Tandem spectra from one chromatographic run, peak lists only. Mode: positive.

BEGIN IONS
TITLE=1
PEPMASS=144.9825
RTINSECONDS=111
44.961 7
51.069 9
76.929 7
78.037 11
84.957 6
84.971 8
89.041 12
90.045 13
91.054 67
92.056 9
101.044 13
103.052 7
103.960 9
104.053 8
112.963 6
114.099 7
115.055 38
115.968 8
116.055 6
117.056 100
118.065 71
119.064 9
121.965 8
122.020 9
126.045 5
126.962 7
127.051 8
128.060 8
129.055 10
130.069 10
131.075 7
132.973 5
141.937 8
142.059 9
143.073 34
END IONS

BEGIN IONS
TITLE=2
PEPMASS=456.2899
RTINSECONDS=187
84.047 6
86.099 7
101.073 11
102.056 5
115.089 37
126.057 5
132.105 11
169.137 54
170.140 7
181.101 49
183.153 11
197.133 67
198.128 47
199.113 21
209.096 32
210.100 5
215.143 9
225.126 5
226.123 100
227.120 10
229.121 6
229.158 12
231.174 12
242.155 73
243.139 58
244.138 13
260.166 30
280.170 6
325.191 8
328.229 6
340.192 31
341.195 8
343.202 6
357.219 92
358.221 16
456.290 12
END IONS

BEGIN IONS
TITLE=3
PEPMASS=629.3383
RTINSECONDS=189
102.058 3
127.091 6
132.106 4
155.087 30
159.082 2
186.130 10
187.078 10
187.114 6
197.135 7
229.163 3
243.142 17
244.143 4
256.137 9
261.153 5
284.134 52
285.136 8
300.166 2
302.144 8
318.176 7
369.224 4
397.220 5
415.233 100
416.236 18
417.236 5
END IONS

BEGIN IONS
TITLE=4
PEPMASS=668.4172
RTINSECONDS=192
86.100 5
98.064 6
126.059 7
147.081 6
183.155 41
184.158 5
195.120 5
211.151 48
212.154 5
217.124 6
229.161 15
230.121 5
244.137 5
248.132 22
284.134 5
308.205 28
309.209 5
312.201 8
314.179 5
343.207 3
391.245 5
393.298 6
409.257 11
421.293 9
440.263 7
458.273 26
459.278 6
504.333 4
522.343 8
537.320 5
538.309 3
555.331 100
556.332 29
557.334 5
650.408 3
668.418 53
END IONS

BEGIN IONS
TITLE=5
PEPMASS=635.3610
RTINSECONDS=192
126.059 3
181.102 2
183.155 3
195.119 4
196.067 6
199.115 3
209.100 3
211.151 3
213.093 2
217.128 41
218.131 4
245.137 9
259.083 3
263.148 3
277.095 6
294.190 3
296.169 8
314.182 100
315.184 16
316.186 2
341.192 2
360.203 4
391.245 5
419.242 4
427.269 5
617.347 3
END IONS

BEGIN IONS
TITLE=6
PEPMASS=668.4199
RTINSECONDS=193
86.100 6
98.063 4
126.059 12
147.082 8
183.156 45
184.158 5
195.119 10
211.151 46
212.155 7
213.131 4
217.127 6
229.163 8
230.122 5
244.136 4
248.132 31
249.135 5
294.189 5
308.206 37
309.211 7
312.200 11
314.181 8
391.246 7
393.298 7
409.258 13
421.292 13
427.270 4
440.265 7
458.275 32
459.276 7
504.334 4
522.345 9
537.320 5
555.331 100
556.334 28
557.336 8
668.419 56
END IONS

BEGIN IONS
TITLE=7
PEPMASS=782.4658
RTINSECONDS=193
183.155 2
200.146 8
211.152 4
228.142 5
229.162 9
230.121 3
244.173 5
248.132 6
308.208 11
309.209 2
312.201 3
314.181 4
325.197 3
343.209 2
391.245 2
409.257 7
410.259 2
425.289 2
458.277 7
537.319 4
555.332 100
556.335 30
557.337 6
636.390 2
699.355 3
763.356 6
764.361 3
782.466 6
END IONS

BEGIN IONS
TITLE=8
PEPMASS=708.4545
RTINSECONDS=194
116.074 6
155.087 6
169.140 16
171.120 6
197.136 26
199.115 23
199.149 6
213.131 100
214.133 10
217.127 7
226.128 6
229.163 7
244.139 7
279.125 5
280.175 10
296.207 23
297.208 5
298.187 64
299.190 16
312.202 16
314.181 9
323.182 6
331.172 12
369.262 21
379.247 6
395.278 14
397.259 90
398.261 25
428.229 67
429.232 17
468.334 17
478.320 16
496.331 88
497.333 30
498.333 6
708.452 14
END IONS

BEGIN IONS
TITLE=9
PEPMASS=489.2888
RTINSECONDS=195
86.100 9
98.064 6
102.060 2
116.075 28
120.085 7
126.060 6
136.081 62
137.084 5
147.083 3
166.092 4
169.140 3
181.104 6
183.157 58
184.159 7
201.131 8
209.100 4
211.152 59
212.155 7
217.141 6
229.163 3
233.138 100
234.141 13
244.139 6
245.138 3
261.133 41
262.136 9
263.148 33
264.152 5
279.144 30
280.146 6
341.194 4
374.220 14
375.222 3
376.200 13
377.203 4
489.288 12
END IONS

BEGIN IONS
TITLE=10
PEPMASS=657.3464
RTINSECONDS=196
169.140 5
171.120 3
183.156 12
195.121 6
197.137 4
200.146 14
201.147 3
211.152 11
217.141 15
228.142 6
229.162 9
244.137 4
245.123 63
246.126 5
268.175 4
308.207 6
312.203 3
314.181 5
325.198 4
330.214 13
331.218 4
336.163 3
392.196 5
427.271 67
428.274 26
429.274 4
457.281 3
489.251 12
553.353 4
556.294 20
557.300 4
595.344 10
596.345 3
613.318 4
639.334 3
657.346 100
END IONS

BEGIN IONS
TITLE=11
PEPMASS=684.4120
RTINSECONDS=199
86.100 4
133.066 4
155.085 4
169.138 4
183.155 7
185.169 5
197.133 5
211.150 5
213.095 10
213.165 3
215.146 18
216.147 4
217.124 6
226.122 3
226.159 3
229.161 8
230.121 100
231.124 12
243.141 94
244.143 11
245.140 3
257.134 4
314.179 5
326.218 3
328.233 4
329.190 6
329.229 3
342.212 4
356.228 47
357.231 9
372.201 5
427.305 10
455.299 11
456.305 6
681.345 3
682.345 4
END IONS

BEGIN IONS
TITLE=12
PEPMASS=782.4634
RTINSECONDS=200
147.082 3
183.155 3
195.119 3
200.145 9
211.150 3
228.141 8
244.136 6
248.131 5
308.206 12
309.208 3
312.201 2
325.196 4
391.246 2
409.256 7
427.265 2
440.262 2
458.274 8
459.276 2
537.317 5
538.315 2
555.330 100
556.332 29
557.333 6
636.391 2
782.463 7
END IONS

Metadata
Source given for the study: environmental samples
Acquired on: maXis
Study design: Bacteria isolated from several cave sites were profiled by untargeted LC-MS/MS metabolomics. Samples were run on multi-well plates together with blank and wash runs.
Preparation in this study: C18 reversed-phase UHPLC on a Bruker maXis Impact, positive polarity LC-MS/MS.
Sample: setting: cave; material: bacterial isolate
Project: Cave Bacteria Metabolic Profiling
Tags: Cave Bacteria
Accession: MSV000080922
